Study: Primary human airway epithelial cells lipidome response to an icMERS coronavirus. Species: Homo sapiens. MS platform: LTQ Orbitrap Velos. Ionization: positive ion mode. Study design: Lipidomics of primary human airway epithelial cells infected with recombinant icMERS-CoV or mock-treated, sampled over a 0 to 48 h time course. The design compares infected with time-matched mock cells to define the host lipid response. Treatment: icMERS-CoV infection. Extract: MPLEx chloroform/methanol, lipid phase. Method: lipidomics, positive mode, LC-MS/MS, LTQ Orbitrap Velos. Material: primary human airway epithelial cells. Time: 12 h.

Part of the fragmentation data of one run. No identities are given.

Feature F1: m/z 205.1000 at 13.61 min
| m/z | rel. int. |
|---|---|
| 121.159 | 17 |
| 135.155 | 32 |
| 147.044 | 15 |
| 159.161 | 36 |
| 163.118 | 35 |
| 164.003 | 10 |
| 177.046 | 44 |
| 187.197 | 100 |
| 188.082 | 10 |
| 200.206 | 8 |

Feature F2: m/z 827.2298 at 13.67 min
| m/z | rel. int. |
|---|---|
| 223.951 | 34 |
| 640.974 | 32 |
| 641.746 | 82 |
| 642.741 | 83 |
| 740.723 | 100 |
| 741.923 | 37 |
| 767.736 | 32 |
| 769.677 | 38 |
| 809.459 | 73 |
| 810.515 | 43 |

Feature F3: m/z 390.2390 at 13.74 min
| m/z | rel. int. |
|---|---|
| 223.093 | 4 |
| 306.205 | 100 |
| 307.138 | 20 |
| 362.279 | 6 |
| 372.258 | 6 |

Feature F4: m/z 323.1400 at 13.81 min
| m/z | rel. int. |
|---|---|
| 167.143 | 14 |
| 193.144 | 7 |
| 205.177 | 7 |
| 217.113 | 8 |
| 219.039 | 25 |
| 245.080 | 91 |
| 265.176 | 7 |
| 295.123 | 100 |
| 305.170 | 90 |
| 323.136 | 28 |

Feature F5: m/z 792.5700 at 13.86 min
| m/z | rel. int. |
|---|---|
| 229.173 | 3 |
| 273.181 | 2 |
| 606.690 | 2 |
| 607.641 | 12 |
| 635.493 | 3 |
| 731.593 | 2 |
| 775.597 | 100 |

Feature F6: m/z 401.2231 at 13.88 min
| m/z | rel. int. |
|---|---|
| 247.179 | 12 |
| 264.193 | 13 |
| 265.220 | 9 |
| 275.281 | 9 |
| 279.099 | 24 |
| 341.130 | 9 |
| 345.201 | 26 |
| 365.398 | 23 |
| 383.328 | 100 |
| 384.341 | 10 |

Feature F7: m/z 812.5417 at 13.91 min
| m/z | rel. int. |
|---|---|
| 207.942 | 76 |
| 454.358 | 3 |
| 528.503 | 3 |
| 546.430 | 3 |
| 605.665 | 83 |
| 627.633 | 58 |
| 714.657 | 54 |
| 725.623 | 100 |
| 794.345 | 5 |
| 795.771 | 11 |

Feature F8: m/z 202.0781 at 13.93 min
| m/z | rel. int. |
|---|---|
| 130.168 | 4 |
| 141.148 | 34 |
| 142.045 | 24 |
| 142.980 | 4 |
| 159.126 | 11 |
| 160.102 | 8 |
| 160.989 | 11 |
| 184.220 | 100 |
| 185.134 | 15 |
| 200.076 | 6 |

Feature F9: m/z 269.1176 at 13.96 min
| m/z | rel. int. |
|---|---|
| 109.103 | 9 |
| 127.097 | 13 |
| 151.099 | 5 |
| 191.141 | 9 |
| 195.194 | 5 |
| 209.136 | 9 |
| 211.228 | 8 |
| 223.160 | 9 |
| 233.276 | 44 |
| 251.168 | 100 |

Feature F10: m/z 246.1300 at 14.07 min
| m/z | rel. int. |
|---|---|
| 145.122 | 7 |
| 156.134 | 10 |
| 201.135 | 10 |
| 203.214 | 7 |
| 204.136 | 7 |
| 211.217 | 8 |
| 214.095 | 12 |
| 218.119 | 14 |
| 228.223 | 49 |
| 229.195 | 100 |

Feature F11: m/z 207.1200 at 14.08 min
| m/z | rel. int. |
|---|---|
| 91.111 | 11 |
| 129.000 | 100 |
| 133.115 | 5 |
| 137.087 | 4 |
| 147.144 | 3 |
| 149.123 | 3 |
| 151.079 | 8 |
| 161.074 | 4 |
| 165.141 | 3 |
| 189.157 | 50 |

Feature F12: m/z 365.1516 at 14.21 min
| m/z | rel. int. |
|---|---|
| 239.238 | 11 |
| 245.084 | 8 |
| 305.211 | 12 |
| 307.245 | 18 |
| 308.305 | 8 |
| 319.326 | 13 |
| 329.324 | 12 |
| 333.078 | 16 |
| 346.276 | 14 |
| 347.296 | 100 |

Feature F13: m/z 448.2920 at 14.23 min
| m/z | rel. int. |
|---|---|
| 327.231 | 5 |
| 328.283 | 9 |
| 371.018 | 5 |
| 390.245 | 100 |
| 403.331 | 6 |
| 407.251 | 9 |
| 413.034 | 7 |
| 430.243 | 41 |
| 431.270 | 27 |
| 432.200 | 16 |

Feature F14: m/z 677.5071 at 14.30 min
| m/z | rel. int. |
|---|---|
| 426.310 | 4 |
| 474.472 | 22 |
| 538.457 | 100 |
| 556.609 | 5 |
| 565.446 | 57 |
| 572.499 | 16 |
| 630.680 | 13 |
| 643.657 | 16 |
| 645.585 | 17 |
| 659.575 | 6 |

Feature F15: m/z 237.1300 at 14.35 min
| m/z | rel. int. |
|---|---|
| 105.020 | 18 |
| 116.994 | 4 |
| 163.180 | 4 |
| 177.105 | 3 |
| 179.152 | 5 |
| 191.167 | 5 |
| 195.003 | 39 |
| 201.183 | 3 |
| 209.200 | 4 |
| 219.137 | 100 |

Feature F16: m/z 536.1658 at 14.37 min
| m/z | rel. int. |
|---|---|
| 149.045 | 47 |
| 167.056 | 16 |
| 221.084 | 9 |
| 223.064 | 10 |
| 239.095 | 7 |
| 281.051 | 51 |
| 299.062 | 100 |
| 344.976 | 19 |
| 359.029 | 16 |
| 415.037 | 44 |

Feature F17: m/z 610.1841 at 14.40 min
| m/z | rel. int. |
|---|---|
| 149.045 | 16 |
| 221.084 | 24 |
| 239.095 | 17 |
| 281.051 | 11 |
| 285.010 | 27 |
| 299.062 | 22 |
| 355.070 | 100 |
| 400.985 | 10 |
| 415.037 | 10 |
| 418.995 | 8 |

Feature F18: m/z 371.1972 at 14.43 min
| m/z | rel. int. |
|---|---|
| 241.192 | 7 |
| 249.255 | 5 |
| 251.158 | 6 |
| 253.235 | 7 |
| 259.177 | 25 |
| 315.158 | 88 |
| 325.127 | 8 |
| 353.204 | 65 |
| 354.275 | 8 |
| 355.170 | 100 |

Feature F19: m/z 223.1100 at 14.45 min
| m/z | rel. int. |
|---|---|
| 95.115 | 8 |
| 105.010 | 100 |
| 129.119 | 21 |
| 145.007 | 30 |
| 163.078 | 11 |
| 165.178 | 14 |
| 177.056 | 17 |
| 187.130 | 7 |
| 205.088 | 96 |
| 207.003 | 21 |

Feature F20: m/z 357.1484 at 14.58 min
| m/z | rel. int. |
|---|---|
| 219.111 | 11 |
| 235.155 | 13 |
| 237.183 | 45 |
| 245.135 | 14 |
| 297.125 | 17 |
| 301.196 | 21 |
| 311.277 | 11 |
| 321.257 | 10 |
| 339.172 | 100 |
| 340.128 | 15 |

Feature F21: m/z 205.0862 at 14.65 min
| m/z | rel. int. |
|---|---|
| 107.103 | 14 |
| 147.112 | 21 |
| 148.046 | 14 |
| 149.135 | 100 |
| 163.112 | 36 |
| 187.237 | 83 |
| 198.159 | 18 |
| 200.921 | 16 |
| 202.221 | 16 |
| 203.259 | 14 |

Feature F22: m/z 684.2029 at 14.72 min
| m/z | rel. int. |
|---|---|
| 149.045 | 41 |
| 167.055 | 15 |
| 221.084 | 31 |
| 225.043 | 41 |
| 239.095 | 24 |
| 285.010 | 34 |
| 299.062 | 22 |
| 341.017 | 44 |
| 355.069 | 29 |
| 359.029 | 100 |

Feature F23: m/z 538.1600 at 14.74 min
| m/z | rel. int. |
|---|---|
| 149.045 | 60 |
| 281.051 | 41 |
| 283.048 | 50 |
| 299.062 | 80 |
| 300.062 | 38 |
| 301.059 | 94 |
| 322.915 | 27 |
| 417.035 | 96 |
| 419.853 | 60 |
| 478.866 | 100 |

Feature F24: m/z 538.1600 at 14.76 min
| m/z | rel. int. |
|---|---|
| 281.158 | 5 |
| 282.045 | 4 |
| 283.102 | 10 |
| 478.027 | 3 |
| 478.979 | 3 |
| 480.337 | 3 |
| 505.162 | 34 |
| 520.330 | 14 |
| 521.209 | 100 |
| 522.124 | 2 |

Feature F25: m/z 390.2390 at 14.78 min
| m/z | rel. int. |
|---|---|
| 223.051 | 4 |
| 306.182 | 100 |
| 307.159 | 20 |
| 362.241 | 6 |
| 372.249 | 3 |

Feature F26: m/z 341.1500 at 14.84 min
| m/z | rel. int. |
|---|---|
| 105.088 | 18 |
| 219.082 | 26 |
| 221.068 | 28 |
| 222.069 | 10 |
| 237.070 | 100 |
| 263.175 | 12 |
| 281.267 | 36 |
| 295.250 | 14 |
| 299.237 | 16 |
| 323.133 | 61 |

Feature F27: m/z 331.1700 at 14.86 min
| m/z | rel. int. |
|---|---|
| 117.126 | 14 |
| 207.147 | 9 |
| 209.168 | 11 |
| 210.077 | 19 |
| 211.166 | 37 |
| 253.158 | 9 |
| 271.120 | 7 |
| 295.223 | 100 |
| 313.135 | 91 |
| 314.105 | 16 |

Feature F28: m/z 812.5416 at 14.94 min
| m/z | rel. int. |
|---|---|
| 207.927 | 84 |
| 454.336 | 10 |
| 605.653 | 100 |
| 627.606 | 59 |
| 645.694 | 8 |
| 714.760 | 44 |
| 725.600 | 93 |
| 794.610 | 6 |
| 795.422 | 5 |
| 812.537 | 5 |

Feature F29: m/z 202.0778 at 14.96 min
| m/z | rel. int. |
|---|---|
| 114.041 | 4 |
| 141.105 | 24 |
| 142.066 | 29 |
| 143.068 | 7 |
| 147.003 | 6 |
| 159.912 | 14 |
| 161.038 | 16 |
| 184.132 | 100 |
| 185.027 | 45 |
| 200.181 | 5 |

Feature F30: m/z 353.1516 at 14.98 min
| m/z | rel. int. |
|---|---|
| 105.137 | 10 |
| 231.073 | 9 |
| 233.155 | 16 |
| 275.205 | 7 |
| 279.256 | 6 |
| 293.226 | 12 |
| 307.244 | 11 |
| 317.208 | 8 |
| 335.181 | 100 |
| 336.230 | 8 |

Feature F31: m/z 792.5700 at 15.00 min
| m/z | rel. int. |
|---|---|
| 605.656 | 15 |
| 606.686 | 16 |
| 607.646 | 100 |
| 608.346 | 3 |
| 774.014 | 2 |
| 774.738 | 5 |
| 775.713 | 9 |

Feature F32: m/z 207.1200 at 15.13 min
| m/z | rel. int. |
|---|---|
| 91.049 | 36 |
| 123.104 | 3 |
| 129.026 | 100 |
| 151.103 | 3 |
| 161.132 | 2 |
| 165.140 | 2 |
| 179.051 | 4 |
| 189.212 | 16 |

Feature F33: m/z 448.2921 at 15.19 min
| m/z | rel. int. |
|---|---|
| 344.137 | 31 |
| 371.207 | 3 |
| 389.466 | 3 |
| 390.297 | 100 |
| 392.393 | 3 |
| 412.326 | 3 |
| 430.261 | 16 |
| 431.269 | 13 |
| 432.133 | 10 |
| 439.905 | 8 |

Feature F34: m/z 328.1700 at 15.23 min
| m/z | rel. int. |
|---|---|
| 105.087 | 7 |
| 181.125 | 7 |
| 207.161 | 8 |
| 208.160 | 28 |
| 209.213 | 29 |
| 210.119 | 38 |
| 250.176 | 12 |
| 310.210 | 53 |
| 311.217 | 8 |
| 328.167 | 100 |

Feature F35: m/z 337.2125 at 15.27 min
| m/z | rel. int. |
|---|---|
| 219.222 | 7 |
| 233.176 | 9 |
| 259.187 | 28 |
| 279.210 | 6 |
| 281.152 | 10 |
| 291.266 | 10 |
| 301.352 | 19 |
| 309.308 | 11 |
| 319.244 | 100 |
| 320.004 | 7 |

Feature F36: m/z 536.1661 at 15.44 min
| m/z | rel. int. |
|---|---|
| 149.045 | 51 |
| 167.056 | 17 |
| 221.084 | 9 |
| 223.064 | 10 |
| 239.095 | 7 |
| 281.051 | 50 |
| 299.062 | 100 |
| 344.977 | 24 |
| 359.029 | 15 |
| 415.037 | 37 |

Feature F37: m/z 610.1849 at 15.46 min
| m/z | rel. int. |
|---|---|
| 149.045 | 16 |
| 221.084 | 24 |
| 239.095 | 17 |
| 281.051 | 11 |
| 285.010 | 28 |
| 299.062 | 23 |
| 355.070 | 100 |
| 400.985 | 10 |
| 415.037 | 10 |
| 418.995 | 9 |

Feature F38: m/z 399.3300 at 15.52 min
| m/z | rel. int. |
|---|---|
| 199.066 | 13 |
| 299.209 | 100 |
| 363.329 | 2 |
| 381.336 | 13 |

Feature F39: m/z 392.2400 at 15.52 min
| m/z | rel. int. |
|---|---|
| 290.184 | 2 |
| 306.181 | 14 |
| 307.185 | 36 |
| 308.187 | 74 |
| 309.173 | 2 |
| 364.248 | 3 |
| 374.244 | 2 |
| 392.245 | 100 |

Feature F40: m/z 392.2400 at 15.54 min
| m/z | rel. int. |
|---|---|
| 289.219 | 13 |
| 290.199 | 31 |
| 306.222 | 17 |
| 307.213 | 45 |
| 308.214 | 66 |
| 309.173 | 11 |
| 364.275 | 3 |
| 374.300 | 100 |
| 375.285 | 3 |

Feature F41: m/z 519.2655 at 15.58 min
| m/z | rel. int. |
|---|---|
| 136.052 | 47 |
| 184.168 | 10 |
| 247.074 | 11 |
| 279.099 | 16 |
| 351.135 | 17 |
| 379.197 | 10 |
| 383.254 | 19 |
| 419.232 | 100 |
| 456.320 | 19 |
| 483.342 | 52 |

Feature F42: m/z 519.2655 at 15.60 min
| m/z | rel. int. |
|---|---|
| 263.171 | 5 |
| 279.186 | 6 |
| 281.165 | 5 |
| 351.233 | 7 |
| 383.340 | 7 |
| 419.253 | 22 |
| 461.278 | 5 |
| 483.363 | 100 |
| 501.281 | 27 |
| 502.389 | 27 |

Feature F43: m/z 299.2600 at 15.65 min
| m/z | rel. int. |
|---|---|
| 98.984 | 5 |
| 101.096 | 14 |
| 105.034 | 39 |
| 143.010 | 14 |
| 181.065 | 5 |
| 193.101 | 4 |
| 199.073 | 100 |
| 203.085 | 8 |
| 221.096 | 20 |
| 281.133 | 9 |

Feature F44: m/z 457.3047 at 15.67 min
| m/z | rel. int. |
|---|---|
| 105.034 | 75 |
| 133.087 | 65 |
| 166.988 | 28 |
| 168.859 | 29 |
| 199.073 | 100 |
| 267.985 | 27 |
| 299.161 | 65 |
| 378.399 | 28 |
| 399.253 | 41 |
| 404.254 | 34 |

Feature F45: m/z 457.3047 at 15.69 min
| m/z | rel. int. |
|---|---|
| 397.177 | 2 |
| 399.269 | 100 |
| 439.417 | 5 |
| 448.503 | 26 |

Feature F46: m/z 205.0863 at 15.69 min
| m/z | rel. int. |
|---|---|
| 96.863 | 7 |
| 99.054 | 8 |
| 135.138 | 15 |
| 145.061 | 8 |
| 148.989 | 100 |
| 163.103 | 24 |
| 187.217 | 73 |
| 188.131 | 8 |
| 197.042 | 9 |
| 200.084 | 21 |

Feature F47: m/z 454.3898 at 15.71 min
| m/z | rel. int. |
|---|---|
| 365.368 | 11 |
| 383.375 | 100 |
| 384.201 | 2 |
| 401.354 | 10 |
| 436.399 | 31 |

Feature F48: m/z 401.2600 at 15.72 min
| m/z | rel. int. |
|---|---|
| 101.096 | 19 |
| 143.011 | 23 |
| 166.126 | 9 |
| 199.073 | 100 |
| 200.076 | 71 |
| 201.078 | 80 |
| 278.952 | 9 |
| 299.161 | 11 |
| 300.167 | 18 |
| 301.167 | 50 |

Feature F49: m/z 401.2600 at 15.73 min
| m/z | rel. int. |
|---|---|
| 199.090 | 12 |
| 200.162 | 9 |
| 201.061 | 8 |
| 299.210 | 33 |
| 300.209 | 69 |
| 301.189 | 100 |
| 383.339 | 4 |

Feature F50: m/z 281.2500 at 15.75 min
| m/z | rel. int. |
|---|---|
| 125.131 | 3 |
| 149.194 | 4 |
| 205.071 | 4 |
| 206.119 | 6 |
| 207.076 | 13 |
| 221.207 | 5 |
| 223.219 | 4 |
| 245.228 | 20 |
| 263.253 | 100 |
| 264.148 | 5 |

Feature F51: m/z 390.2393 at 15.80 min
| m/z | rel. int. |
|---|---|
| 223.181 | 3 |
| 306.255 | 100 |
| 307.200 | 18 |
| 362.309 | 6 |
| 372.371 | 2 |

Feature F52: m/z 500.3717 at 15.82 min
| m/z | rel. int. |
|---|---|
| 359.302 | 45 |
| 399.313 | 75 |
| 440.355 | 16 |
| 457.381 | 9 |
| 465.385 | 19 |
| 482.328 | 58 |
| 483.406 | 100 |
| 491.895 | 95 |
| 492.593 | 21 |
| 500.375 | 30 |

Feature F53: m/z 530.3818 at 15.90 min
| m/z | rel. int. |
|---|---|
| 132.076 | 100 |
| 381.444 | 6 |
| 389.310 | 7 |
| 443.341 | 6 |
| 472.401 | 7 |
| 477.391 | 7 |
| 495.351 | 14 |
| 512.438 | 42 |
| 513.354 | 37 |
| 522.227 | 5 |

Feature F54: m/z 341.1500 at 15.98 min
| m/z | rel. int. |
|---|---|
| 105.039 | 11 |
| 147.077 | 14 |
| 221.093 | 49 |
| 223.082 | 11 |
| 237.136 | 12 |
| 247.084 | 44 |
| 263.171 | 11 |
| 281.231 | 100 |
| 299.217 | 52 |
| 323.147 | 50 |

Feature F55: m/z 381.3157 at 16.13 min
| m/z | rel. int. |
|---|---|
| 205.232 | 11 |
| 245.160 | 10 |
| 255.162 | 35 |
| 257.224 | 11 |
| 259.140 | 11 |
| 269.139 | 32 |
| 271.206 | 16 |
| 297.272 | 9 |
| 323.270 | 9 |
| 363.279 | 100 |

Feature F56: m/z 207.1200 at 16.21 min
| m/z | rel. int. |
|---|---|
| 91.047 | 37 |
| 129.032 | 100 |
| 189.136 | 16 |

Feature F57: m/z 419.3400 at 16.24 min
| m/z | rel. int. |
|---|---|
| 97.065 | 7 |
| 98.068 | 4 |
| 178.130 | 4 |
| 270.193 | 6 |
| 271.196 | 9 |
| 360.839 | 4 |
| 381.316 | 7 |
| 383.322 | 72 |
| 401.332 | 14 |
| 419.344 | 100 |

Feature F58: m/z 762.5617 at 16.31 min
| m/z | rel. int. |
|---|---|
| 97.101 | 5 |
| 99.117 | 4 |
| 117.091 | 16 |
| 131.070 | 7 |
| 133.086 | 100 |
| 155.179 | 4 |
| 175.097 | 4 |
| 177.112 | 25 |
| 184.074 | 12 |
| 577.521 | 4 |

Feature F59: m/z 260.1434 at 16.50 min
| m/z | rel. int. |
|---|---|
| 132.093 | 16 |
| 155.142 | 15 |
| 170.110 | 15 |
| 183.138 | 18 |
| 185.135 | 62 |
| 186.086 | 25 |
| 225.191 | 20 |
| 241.219 | 20 |
| 242.145 | 100 |
| 243.079 | 94 |

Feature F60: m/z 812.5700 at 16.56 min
| m/z | rel. int. |
|---|---|
| 110.021 | 9 |
| 120.966 | 37 |
| 121.065 | 10 |
| 133.086 | 27 |
| 207.998 | 100 |
| 247.206 | 18 |
| 248.209 | 15 |
| 291.232 | 9 |
| 292.235 | 9 |
| 605.550 | 15 |
